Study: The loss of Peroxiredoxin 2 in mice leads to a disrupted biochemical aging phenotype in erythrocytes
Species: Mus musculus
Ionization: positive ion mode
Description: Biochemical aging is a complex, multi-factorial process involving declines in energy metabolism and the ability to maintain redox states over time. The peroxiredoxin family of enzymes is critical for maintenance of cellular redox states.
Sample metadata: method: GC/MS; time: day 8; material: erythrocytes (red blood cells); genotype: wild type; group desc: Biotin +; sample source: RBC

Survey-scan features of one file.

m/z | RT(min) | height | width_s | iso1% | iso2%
59.1 | 13.53 | 6.7e4 | 3 | - | -
72.0 | 13.53 | 9.1e4 | 2 | - | -
192.3 | 13.53 | 6.6e4 | 2 | - | -
220.8 | 13.53 | 6.3e4 | 1 | - | -
191.1 | 13.54 | 1.1e5 | 8 | - | -
77.1 | 13.54 | 8.8e4 | 3 | - | -
132.5 | 13.54 | 8.5e4 | 2 | - | -
205.1 | 13.54 | 6.6e4 | 2 | - | -
280.2 | 13.56 | 8.5e4 | 2 | - | -
115.1 | 13.56 | 6.4e4 | 1 | - | -
299.1 | 13.57 | 1.1e5 | 5 | - | -
55.2 | 13.58 | 6.1e4 | 3 | - | -
429.2 | 13.59 | 1.0e5 | 1 | 41 | -
267.1 | 13.59 | 9.0e4 | 3 | 30 | -
221.2 | 13.59 | 1.0e5 | 2 | - | -
355.2 | 13.59 | 7.5e4 | 2 | - | -
283.0 | 13.59 | 5.9e4 | 1 | - | -
57.0 | 13.60 | 6.6e4 | 1 | - | -
95.3 | 13.60 | 6.2e4 | 1 | - | -
222.2 | 13.60 | 6.1e4 | 1 | - | -
280.7 | 13.61 | 9.7e4 | 3 | - | -
203.2 | 13.62 | 1.4e5 | 1 | - | -
283.2 | 13.62 | 6.8e4 | 4 | - | -
193.3 | 13.64 | 1.0e5 | 3 | - | -
342.1 | 13.64 | 7.7e4 | 6 | - | -
206.2 | 13.65 | 1.7e5 | 5 | - | -
341.2 | 13.65 | 1.6e5 | 3 | - | -
429.3 | 13.65 | 5.9e4 | 2 | - | -
265.2 | 13.66 | 6.3e4 | 1 | - | -
205.1 | 13.66 | 1.1e5 | 1 | - | -
92.9 | 13.66 | 6.4e4 | 2 | - | -
355.2 | 13.67 | 7.2e4 | 6 | - | -
77.1 | 13.67 | 1.0e5 | 1 | - | -
72.3 | 13.68 | 1.2e5 | 3 | - | -
145.4 | 13.68 | 7.6e4 | 1 | - | -
299.1 | 13.69 | 1.1e5 | 2 | - | -
340.4 | 13.69 | 6.2e4 | 4 | - | -
148.2 | 13.69 | 8.9e4 | 6 | - | -
315.1 | 13.69 | 1.1e5 | 1 | 22 | 22
300.2 | 13.69 | 6.1e4 | 1 | - | -
192.6 | 13.70 | 8.8e4 | 3 | - | -
249.8 | 13.70 | 6.3e4 | 1 | - | -
280.9 | 13.70 | 1.9e5 | 1 | - | -
282.2 | 13.70 | 1.1e5 | 3 | - | -
95.3 | 13.70 | 7.1e4 | 4 | - | -
343.1 | 13.70 | 6.2e4 | 2 | - | -
135.1 | 13.71 | 6.9e4 | 1 | - | -
283.1 | 13.73 | 9.6e4 | 1 | - | -
96.7 | 13.73 | 7.3e4 | 1 | - | -
134.8 | 13.73 | 6.3e4 | 2 | - | -
309.4 | 13.75 | 8.6e4 | 2 | - | -
133.0 | 13.77 | 1.6e5 | 4 | - | -
221.2 | 13.77 | 9.5e4 | 5 | - | -
355.2 | 13.77 | 8.2e4 | 2 | - | -
77.1 | 13.77 | 7.0e4 | 2 | - | -
327.2 | 13.77 | 6.1e4 | 3 | - | -
204.4 | 13.77 | 6.1e4 | 2 | - | -
280.2 | 13.77 | 5.9e4 | 2 | - | -
267.1 | 13.78 | 8.6e4 | 2 | - | -
163.0 | 13.78 | 7.3e4 | 1 | - | -
95.1 | 13.78 | 6.2e4 | 4 | - | -
341.1 | 13.79 | 2.0e5 | 11 | - | -
72.0 | 13.79 | 8.7e4 | 3 | - | -
341.7 | 13.80 | 8.1e4 | 2 | - | -
92.8 | 13.80 | 6.2e4 | 4 | - | -
209.1 | 13.81 | 2.0e5 | 5 | - | -
340.6 | 13.81 | 8.2e4 | 2 | - | -
69.2 | 13.81 | 6.8e4 | 1 | - | -
177.1 | 13.81 | 6.4e4 | 2 | - | -
204.9 | 13.82 | 6.2e4 | 4 | - | -
117.0 | 13.83 | 6.5e4 | 3 | - | -
72.4 | 13.83 | 1.8e5 | 2 | - | -
131.2 | 13.83 | 8.4e4 | 1 | - | -
309.2 | 13.83 | 7.4e4 | 2 | - | -
327.1 | 13.84 | 7.3e4 | 2 | - | -
131.0 | 13.85 | 6.7e4 | 2 | - | -
265.0 | 13.85 | 6.2e4 | 3 | - | -
280.5 | 13.86 | 1.3e5 | 2 | - | -
341.9 | 13.86 | 7.5e4 | 4 | - | -
342.8 | 13.86 | 6.7e4 | 2 | - | -
115.1 | 13.86 | 7.1e4 | 1 | - | -
298.9 | 13.86 | 6.3e4 | 3 | - | -
149.2 | 13.86 | 1.1e5 | 3 | - | -
206.4 | 13.87 | 2.3e5 | 3 | - | -
191.0 | 13.87 | 1.6e5 | 1 | - | -
325.7 | 13.88 | 6.0e4 | 1 | - | -
283.1 | 13.88 | 9.5e4 | 1 | - | -
429.1 | 13.88 | 8.5e4 | 2 | 38 | -
265.1 | 13.88 | 6.1e4 | 4 | - | -
74.6 | 13.89 | 6.4e4 | 2 | - | -
205.9 | 13.89 | 1.7e5 | 4 | - | -
193.1 | 13.90 | 1.5e5 | 3 | - | -
59.2 | 13.90 | 6.1e4 | 2 | - | -
221.2 | 13.91 | 1.7e5 | 2 | - | -
355.2 | 13.91 | 1.1e5 | 2 | - | -
343.1 | 13.91 | 7.2e4 | 3 | - | -
295.0 | 13.91 | 6.5e4 | 3 | - | -
415.0 | 13.91 | 6.3e4 | 2 | - | -
340.4 | 13.91 | 6.7e4 | 2 | - | -
204.1 | 13.93 | 7.0e4 | 1 | - | -
